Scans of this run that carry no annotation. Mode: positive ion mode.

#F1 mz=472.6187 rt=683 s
m/z 119.1177  30; 124.1168  31; 127.1197  34; 132.1398  30; 161.1730  36; 191.1225  42; 203.2396  28; 217.1418  25; 220.2524  39; 258.0507  26; 271.1862  29; 279.2566  35; 299.3497  37; 302.3739  24; 305.2118  39; 305.3334  25; 319.3587  34; 333.3358  26; 335.2842  29; 373.3318  28; 382.3707  30; 388.3652  26; 405.3307  27; 412.3372  38; 418.3827  39; 418.9885  31; 431.4178  27; 434.5327  25; 463.1745  28; 469.6726  100; 470.4681  37; 470.5630  29; 470.6744  53

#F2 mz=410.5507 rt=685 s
m/z 95.1135  13; 101.0689  12; 119.1224  21; 135.1601  17; 149.1042  20; 155.0046  22; 158.1991  100; 165.2089  19; 172.2142  24; 186.2377  23; 195.1651  11; 211.1148  18; 239.2054  28; 239.8608  15; 275.1430  8; 305.2543  13; 317.3447  12; 329.3812  10; 343.2126  21; 343.3121  9; 348.4218  14; 364.4021  13; 371.2882  20; 395.0552  17; 408.4236  14

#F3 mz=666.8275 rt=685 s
m/z 87.9706  33; 107.1475  40; 121.1313  36; 126.1491  33; 137.1644  39; 160.1302  33; 162.1567  46; 162.1744  32; 168.1580  43; 214.1558  32; 229.0729  39; 233.2866  37; 255.3217  33; 262.3249  45; 283.3406  44; 295.3088  34; 296.2491  34; 309.3719  55; 392.4831  32; 466.6703  59; 468.5696  50; 495.5114  44; 508.6794  42; 510.7000  100; 511.7074  94; 512.8219  32; 538.7385  37; 551.7521  33; 594.7847  35; 619.7978  87; 630.8753  58; 631.7968  47; 632.8309  33; 650.8224  78; 663.9366  57; 666.8195  32

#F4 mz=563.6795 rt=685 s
m/z 118.1242  24; 125.1218  30; 149.0653  29; 177.1751  37; 211.2332  30; 219.1803  26; 229.2234  27; 292.3440  32; 354.3796  24; 481.3203  26; 499.0270  24; 510.7085  50; 511.7083  42; 520.7358  40; 524.7034  30; 524.7398  30; 542.6418  23; 543.6612  27; 547.7062  24; 549.6294  23; 555.1570  25; 560.6552  25; 560.6935  26; 560.7341  26; 561.6731  23; 561.7155  23; 563.6794  100

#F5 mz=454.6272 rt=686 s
m/z 139.1473  52; 201.8372  44; 202.1796  58; 225.8202  42; 231.0333  43; 235.0881  53; 251.2438  52; 255.1919  45; 315.7995  54; 329.3097  44; 343.9171  57; 356.2514  59; 364.4407  48; 434.7336  80; 448.6920  48; 452.7191  43; 452.7246  100; 452.7562  55

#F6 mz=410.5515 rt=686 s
m/z 121.0200  10; 121.1359  16; 123.1132  12; 124.1255  10; 128.0949  12; 140.1871  9; 150.0673  11; 158.1988  100; 159.2068  10; 163.1941  14; 168.2124  10; 172.2148  34; 173.2230  11; 177.2124  8; 186.2384  12; 187.2350  8; 200.2530  10; 204.2508  8; 205.2208  12; 232.2467  11; 251.2029  7; 282.1523  8; 309.3079  12; 317.2709  9; 369.2995  7; 371.3195  9; 377.4589  15; 382.0614  16

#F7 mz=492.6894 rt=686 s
m/z 109.1053  7; 111.1457  7; 112.1203  6; 124.1208  7; 133.1135  7; 169.1290  6; 191.1591  7; 223.2315  10; 241.1067  6; 269.1581  7; 276.6956  6; 277.1985  9; 283.1885  8; 306.8861  7; 418.3354  7; 436.5303  8; 444.5168  6; 445.5233  7; 447.3464  6; 448.3393  6; 453.4981  8; 454.8878  10; 465.3141  7; 478.6710  9; 489.0194  6; 490.3876  8; 490.4405  6; 490.6725  39; 492.6892  100

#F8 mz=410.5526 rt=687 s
m/z 69.9948  11; 87.8646  12; 98.1211  14; 99.1042  8; 110.1296  18; 113.0952  7; 124.1213  17; 130.1032  9; 149.0246  11; 151.1853  8; 153.1445  12; 158.1992  100; 159.2066  29; 163.0928  10; 166.1076  7; 166.1512  7; 172.2180  12; 176.2111  8; 186.2365  22; 197.1734  8; 200.2533  8; 215.1965  10; 229.2663  18; 265.1391  13; 288.3106  10; 307.0120  9; 351.2453  10; 359.4374  8; 366.2958  7; 386.3174  8; 393.3593  9

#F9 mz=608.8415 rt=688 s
m/z 109.1305  29; 158.1970  29; 166.1486  26; 255.3085  31; 282.3131  37; 305.3735  27; 311.3362  30; 311.3677  25; 313.3564  56; 314.3603  26; 337.3718  31; 478.6738  25; 480.6549  45; 482.6615  51; 492.6912  39; 493.6960  30; 510.7073  35; 510.7908  28; 520.2927  26; 520.7317  100; 521.7299  55; 522.7533  25; 538.7587  38; 539.7537  42; 575.6671  27; 590.6824  27; 592.7780  29; 606.7330  51; 606.8617  34; 606.8685  41; 608.8455  45

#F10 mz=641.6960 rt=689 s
m/z 123.0960  15; 124.1214  8; 133.1208  10; 136.1055  10; 140.1852  13; 146.0667  10; 165.2097  15; 249.1818  9; 283.3517  26; 299.1629  10; 309.3380  9; 319.3150  10; 339.3727  8; 359.3665  11; 369.4575  9; 417.7231  10; 467.6602  9; 473.6986  8; 510.7074  9; 511.7117  10; 520.7186  9; 556.7068  9; 575.6752  9; 576.6922  9; 580.7814  9; 592.7629  8; 621.7714  8; 623.8190  9; 641.6932  100

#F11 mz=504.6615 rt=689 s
m/z 111.1440  16; 124.1238  25; 125.1336  22; 147.1596  17; 161.1692  24; 163.0449  25; 195.1634  25; 223.2026  21; 252.3021  17; 293.2198  19; 355.4239  18; 392.4379  16; 399.3643  22; 412.3728  19; 459.4676  20; 461.4854  20; 488.4717  19; 501.5643  17; 501.6666  98; 502.4017  20; 502.4953  24; 502.5309  17; 502.6007  17; 502.6647  42; 504.6632  100

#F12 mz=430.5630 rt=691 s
m/z 120.1125  47; 123.1535  37; 137.1445  47; 207.9508  47; 227.0180  44; 293.2510  42; 305.3676  24; 315.2856  23; 324.0150  28; 345.2253  46; 361.3711  38; 362.3279  35; 385.4283  32; 387.3510  38; 428.4663  100

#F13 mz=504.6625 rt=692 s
m/z 95.1124  12; 105.1005  17; 109.1352  19; 119.1169  12; 133.1374  12; 149.1711  13; 179.1749  17; 187.2010  15; 234.8064  15; 274.2460  11; 321.2589  14; 325.3017  13; 328.3423  12; 371.2724  12; 373.6974  23; 399.3340  12; 410.4710  12; 443.2969  13; 457.4686  17; 465.4633  18; 478.6677  16; 488.0606  15; 488.3330  12; 489.1813  12; 490.6818  14; 493.6943  15; 501.4847  13; 501.6719  80; 501.7755  13; 502.6667  41; 503.1400  13; 504.6583  100

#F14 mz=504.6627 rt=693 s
m/z 80.9805  11; 111.1512  18; 114.0879  16; 125.9276  11; 132.1397  11; 151.1572  12; 162.0652  11; 168.1267  13; 170.1382  11; 243.2505  9; 251.2436  10; 277.2249  13; 280.3450  12; 295.2684  11; 301.2252  11; 302.3649  10; 307.3495  10; 369.3306  12; 380.8389  11; 389.4261  11; 447.4273  10; 458.5428  9; 459.4713  9; 461.4636  13; 473.4904  9; 488.2253  10; 501.6742  20; 502.5960  23; 502.6733  30; 504.6639  100

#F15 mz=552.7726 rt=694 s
m/z 137.1276  19; 149.1776  29; 166.1641  22; 182.1322  20; 273.2260  18; 283.3498  25; 284.3481  24; 317.3086  19; 356.3105  17; 464.6552  52; 466.6659  17; 482.6754  23; 483.6846  21; 492.6986  69; 510.7123  58; 511.7143  39; 520.7371  18; 532.7025  28; 533.7130  19; 534.7224  33; 535.7167  27; 548.7180  19; 550.7545  100; 550.7946  85; 550.8541  27; 552.7677  77

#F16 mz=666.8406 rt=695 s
m/z 144.1553  18; 149.1533  24; 161.8993  19; 175.1521  30; 186.1655  21; 223.9491  19; 262.3304  33; 283.3456  19; 295.3694  19; 309.3806  21; 311.2711  22; 323.3897  21; 353.3594  20; 370.4036  21; 408.4760  21; 427.3573  24; 434.5094  20; 453.1423  19; 466.6662  38; 507.7439  24; 510.7140  100; 511.7136  63; 512.7151  28; 539.7620  20; 585.0042  24; 611.7305  19; 625.7451  21; 631.8077  28; 648.8149  31; 648.8807  21; 649.8186  19; 663.9669  30; 664.9445  34

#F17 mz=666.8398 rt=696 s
m/z 78.1053  18; 97.1347  22; 111.1499  39; 121.1032  22; 121.1360  24; 133.1366  21; 166.8852  30; 177.1496  21; 177.1699  24; 190.1689  18; 225.2095  18; 233.2914  20; 264.7844  18; 281.3467  23; 283.3523  27; 395.4468  20; 440.4978  19; 466.6736  28; 466.7392  24; 467.6953  25; 475.1565  19; 510.7134  100; 511.7208  46; 512.7305  40; 513.8775  19; 523.6218  20; 538.7445  26; 579.7463  21; 630.8120  30; 631.8032  18; 631.8405  20; 648.0516  20; 648.8243  25

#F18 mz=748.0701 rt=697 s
m/z 117.1255  33; 130.1229  14; 153.1734  16; 184.1289  42; 184.1654  20; 190.1515  15; 193.1597  14; 234.2629  19; 288.1216  18; 291.3177  23; 325.2500  20; 446.4279  16; 464.4074  15; 466.6725  100; 466.8355  15; 467.6780  36; 468.6784  14; 481.4586  16; 482.6748  30; 510.7163  34; 511.7199  19; 516.6774  16; 518.7129  16; 538.7490  14; 602.6893  17; 603.7017  28; 604.7222  14; 605.7237  43; 606.7245  15; 688.8117  17; 689.8455  17; 734.4980  17; 745.0542  19; 745.8132  23; 746.0468  49; 748.0660  79

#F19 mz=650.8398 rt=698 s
m/z 132.1422  42; 133.1474  48; 139.1323  45; 181.1882  41; 211.2712  42; 263.7811  41; 263.9781  45; 297.3702  48; 369.3390  44; 378.4380  40; 466.6709  100; 467.6765  77; 469.6792  46; 482.6677  77; 510.7025  39; 534.7138  40; 614.8177  45; 632.8290  55; 637.2980  39; 647.6838  40; 647.7993  47; 647.8906  55; 648.7541  65; 648.8040  89; 648.8298  45; 650.8406  71

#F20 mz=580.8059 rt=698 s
m/z 109.1312  20; 123.0789  20; 124.1266  20; 155.0557  18; 195.1797  16; 196.1794  19; 229.8824  18; 250.7641  17; 282.2449  16; 284.3252  16; 301.3002  16; 309.7862  16; 468.6660  20; 481.5041  15; 492.6953  100; 493.6992  28; 494.7064  22; 498.3085  16; 511.7094  16; 520.7329  32; 521.7416  28; 522.7454  22; 524.7953  20; 560.7332  17; 562.6829  19; 562.7602  31; 578.7430  20; 578.7869  29; 578.8259  27; 580.8135  32

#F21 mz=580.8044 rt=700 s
m/z 111.1494  25; 115.8819  32; 132.1363  25; 176.0900  23; 239.0929  29; 253.9113  23; 283.3534  31; 293.3253  24; 353.1262  24; 464.6523  29; 478.6765  25; 482.6730  35; 492.6955  100; 493.6978  83; 510.7044  71; 516.6855  23; 520.7293  64; 521.7382  49; 545.7612  28; 562.7485  29; 563.7557  26; 578.2113  25; 578.7397  32; 578.8267  45; 580.8064  41

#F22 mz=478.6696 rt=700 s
m/z 97.1293  33; 107.9955  33; 133.1437  54; 154.2020  44; 228.9567  33; 257.7973  50; 269.2210  40; 303.9998  36; 354.2067  34; 421.3104  36; 442.6550  33; 449.3348  38; 475.6996  40; 478.6716  100

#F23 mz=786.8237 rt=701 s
m/z 105.1021  5; 122.0285  6; 122.1054  5; 124.1227  11; 125.0357  5; 163.0169  8; 164.0535  11; 183.8561  6; 184.1272  100; 185.1306  9; 186.1274  5; 195.1772  6; 246.1781  5; 249.2539  5; 305.3705  5; 339.3910  7; 363.3762  5; 466.6654  20; 481.5016  5; 483.5148  5; 508.7402  6; 510.7147  21; 511.7080  6; 515.7280  5; 522.7439  9; 524.5239  5; 538.7522  5; 603.7084  6; 615.6734  6; 641.6965  5; 658.7997  6; 725.7307  5; 746.6959  6; 783.7994  5; 784.9240  6; 785.0295  6

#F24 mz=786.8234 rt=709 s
m/z 117.1243  7; 121.0050  6; 122.1317  5; 124.1235  7; 125.0357  8; 138.1400  7; 175.2046  7; 184.1255  100; 185.1260  20; 186.1599  9; 193.0582  6; 213.1862  6; 234.1478  8; 239.1880  8; 279.2686  6; 329.3972  5; 405.4057  6; 419.3813  5; 447.4738  7; 466.6703  8; 467.6729  9; 482.6624  9; 483.6862  5; 510.7089  18; 511.7120  11; 524.5145  5; 524.7448  5; 538.9180  7; 573.6785  7; 578.7657  5; 603.7130  5; 745.6909  7; 783.7923  10; 783.9155  6; 783.9610  7; 786.8124  6

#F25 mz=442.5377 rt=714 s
m/z 125.1515  10; 132.1456  7; 138.1778  14; 164.1591  8; 165.1464  13; 165.1796  9; 191.0616  12; 197.1411  11; 225.0909  6; 231.2077  5; 233.2770  7; 261.2419  17; 271.1148  9; 293.2934  6; 306.9765  7; 331.2897  12; 342.9263  10; 372.0943  5; 427.4247  8; 442.5424  100

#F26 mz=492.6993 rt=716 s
m/z 111.1520  4; 124.1259  6; 187.0917  5; 197.1629  4; 243.2275  4; 244.1244  5; 245.1350  5; 253.3106  5; 265.2602  4; 270.2603  4; 309.2578  5; 349.3393  5; 364.9336  5; 413.1506  4; 454.4386  4; 457.4697  5; 463.8660  4; 465.3272  4; 469.3328  5; 478.6733  9; 489.6765  5; 490.6917  6; 492.7004  100

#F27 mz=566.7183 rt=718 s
m/z 109.1323  35; 123.0792  20; 135.1565  31; 197.2478  20; 204.8785  24; 258.2942  20; 282.2254  20; 464.6512  35; 478.6693  29; 479.6781  37; 492.6919  26; 506.7029  29; 508.6983  25; 510.7071  100; 520.7351  52; 521.7332  25; 524.7288  24; 548.7045  21; 563.5333  21; 563.7507  23; 564.7864  59

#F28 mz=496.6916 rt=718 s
m/z 50.0336  4; 104.0417  4; 123.0704  3; 144.1853  4; 165.2160  3; 171.1353  3; 184.1325  3; 186.2400  3; 200.2576  5; 208.1899  3; 226.0826  4; 230.1512  4; 283.3488  4; 302.8661  3; 321.3633  3; 436.6804  4; 444.4544  4; 464.6619  5; 475.2176  3; 478.6786  8; 478.8215  4; 480.7011  4; 482.5526  4; 483.9206  4; 493.6973  15; 494.4515  3; 494.7126  52; 496.6917  100

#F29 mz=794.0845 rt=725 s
m/z 117.0915  6; 121.1335  7; 147.0337  7; 150.1429  7; 164.0564  7; 177.1677  6; 184.1228  9; 203.1957  6; 302.3422  9; 315.3350  7; 425.5009  8; 466.6770  12; 467.6791  12; 482.7171  6; 482.9705  7; 483.6809  10; 493.5442  7; 508.6981  100; 509.1327  8; 509.7014  29; 510.7103  29; 510.7617  8; 511.7155  12; 515.5181  7; 522.7672  8; 526.2625  6; 538.7514  13; 606.7928  9; 649.6987  7; 650.7098  6; 650.7808  7; 652.7552  6; 655.7437  6; 725.3209  6; 725.7600  7; 790.9108  6

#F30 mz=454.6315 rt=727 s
m/z 111.1490  72; 112.9652  94; 141.1412  97; 144.8689  83; 155.1106  77; 172.2216  75; 219.1213  66; 227.0853  69; 277.3340  72; 287.2375  78; 319.3850  77; 407.3489  68; 423.4384  100

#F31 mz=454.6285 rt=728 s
m/z 50.0178  45; 98.1351  41; 104.1404  40; 109.0850  37; 126.1676  40; 159.2016  44; 162.0994  37; 162.1399  45; 172.2151  41; 200.2550  100; 229.0501  39; 235.2720  43; 259.1974  37; 327.2433  40; 336.8833  37; 385.3966  39; 413.3828  43; 415.4226  42; 437.6583  44

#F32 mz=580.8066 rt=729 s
m/z 56.9717  31; 110.1366  23; 150.1733  27; 222.8088  24; 233.2252  24; 233.8115  29; 267.7304  26; 270.2083  25; 283.9876  23; 298.3671  23; 311.3856  33; 395.2726  23; 490.6735  32; 492.6912  100; 492.7881  25; 493.7026  58; 494.7026  36; 510.7082  80; 511.7063  27; 520.7357  66; 520.7819  28; 521.7354  82; 543.5229  25; 548.7590  26; 562.7560  42; 563.7631  32; 563.7731  23; 564.7266  25; 578.7834  32; 578.8302  23

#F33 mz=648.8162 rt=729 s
m/z 86.0946  23; 109.1322  31; 123.1605  33; 137.1109  28; 138.1548  26; 139.1330  45; 141.1243  25; 141.1431  24; 144.1276  33; 152.1850  36; 163.1929  28; 169.8266  33; 180.2224  23; 207.1809  26; 213.1699  29; 215.0637  26; 247.3136  27; 249.9021  25; 267.1224  25; 318.2978  27; 323.2077  22; 373.3481  31; 466.6741  26; 479.6908  29; 510.7201  44; 530.7371  29; 538.7598  34; 612.7869  24; 612.8558  28; 614.7963  23; 618.8156  24; 630.8067  67; 645.2388  23; 645.9915  26; 646.6890  23; 646.8230  100

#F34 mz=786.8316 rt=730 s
m/z 123.1264  9; 124.1213  9; 159.1898  9; 164.0531  9; 177.1292  10; 180.8849  10; 184.0268  10; 184.1272  100; 185.1375  15; 190.1532  10; 243.2435  11; 271.3370  12; 275.2513  10; 277.2935  9; 278.2610  9; 279.1758  11; 279.3232  10; 304.0914  9; 306.3316  12; 405.4600  10; 466.6698  21; 467.5076  10; 482.6678  13; 495.5739  10; 508.6872  14; 509.7073  9; 509.7656  10; 510.7029  19; 511.7145  17; 512.7100  9; 584.7339  10; 615.8074  11; 642.7717  9; 722.9716  11; 726.9113  9; 783.7901  14

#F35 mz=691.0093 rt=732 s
m/z 105.0020  14; 122.1120  17; 127.1612  12; 166.1472  14; 180.1748  10; 181.1876  9; 184.1621  17; 195.0733  12; 232.2256  10; 265.2172  12; 311.3515  10; 328.2089  10; 335.3172  10; 350.4059  12; 351.3556  12; 391.4799  11; 401.4714  10; 417.4255  10; 449.9793  10; 456.6504  11; 481.7112  11; 483.6986  10; 508.6993  11; 510.7240  28; 512.7667  10; 522.7557  9; 536.7664  10; 542.6181  11; 545.7626  9; 547.6452  9; 551.6976  10; 577.6876  10; 687.6635  10; 688.8929  28; 688.9858  10; 691.0085  100

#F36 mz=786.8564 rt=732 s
m/z 49.0374  9; 113.1058  7; 124.1083  9; 124.1255  16; 149.0702  7; 154.1459  8; 164.0589  6; 165.0446  7; 184.1335  100; 185.1357  16; 186.1369  8; 215.1084  6; 275.2204  6; 277.3022  6; 279.3214  7; 281.3360  6; 357.3923  7; 424.3633  7; 432.4575  8; 447.4567  7; 466.7189  7; 467.7546  9; 479.9586  9; 482.6909  12; 487.4882  6; 506.5460  10; 508.7067  7; 509.7248  8; 510.6844  6; 510.7321  21; 511.7356  6; 529.6461  7; 575.6919  7; 751.9968  7; 783.8967  7; 784.8299  10

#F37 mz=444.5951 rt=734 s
m/z 133.1426  88; 140.1229  99; 166.1452  84; 219.1929  72; 265.1754  93; 268.2469  41; 282.3376  61; 322.3465  49; 350.3426  61; 369.3561  55; 391.6960  68; 397.4182  54; 398.8820  68; 399.4500  74; 403.3215  59; 416.4548  94; 435.4886  100; 441.2954  46

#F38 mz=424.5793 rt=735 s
m/z 124.1189  27; 128.1467  17; 139.1206  38; 140.1849  23; 141.8564  19; 153.1372  25; 154.1994  20; 172.2221  100; 173.2236  20; 179.1263  12; 189.0710  17; 203.1252  18; 213.1517  14; 215.1855  19; 238.1413  16; 238.1812  19; 264.2636  17; 265.2438  15; 289.3019  12; 311.3869  15; 377.2920  13; 422.3498  26; 422.4969  19

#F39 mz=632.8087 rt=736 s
m/z 105.0996  10; 123.1301  15; 124.0746  8; 124.1245  100; 125.1110  21; 125.1447  10; 126.1126  9; 127.1293  9; 133.1217  8; 217.1028  7; 261.1895  8; 263.3272  10; 270.1653  7; 301.2272  10; 314.2597  8; 351.3293  8; 387.3443  10; 482.6908  8; 483.7056  9; 507.4930  8; 511.7252  11; 544.7156  8; 545.7322  7; 558.7010  11; 576.8917  8; 580.8762  8; 586.7463  7; 598.8473  8; 629.7911  7; 629.8769  7; 630.7948  15; 632.8036  34

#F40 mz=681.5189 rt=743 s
m/z 121.1212  6; 147.1397  9; 148.1409  4; 172.1148  4; 176.1455  6; 189.1905  5; 208.1500  4; 252.3047  4; 253.3148  4; 269.0567  4; 292.3418  4; 293.3549  4; 306.3282  5; 312.3699  4; 325.1183  5; 327.1102  6; 345.2012  4; 368.3013  6; 381.1913  12; 382.1919  4; 383.1947  17; 399.2993  4; 401.4193  4; 402.2961  4; 437.2567  4; 438.3487  4; 440.4781  4; 457.2287  6; 466.2188  4; 496.6608  4; 508.6119  4; 510.6222  8; 551.3990  4; 567.2443  4; 617.5977  7; 681.5156  100

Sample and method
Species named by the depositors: Pseudomonas aeruginosa group
MS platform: maXis
Sample: material: sputum culture in artificial CF medium; setting: pH 6.5
Title: WinCF pH Experiments
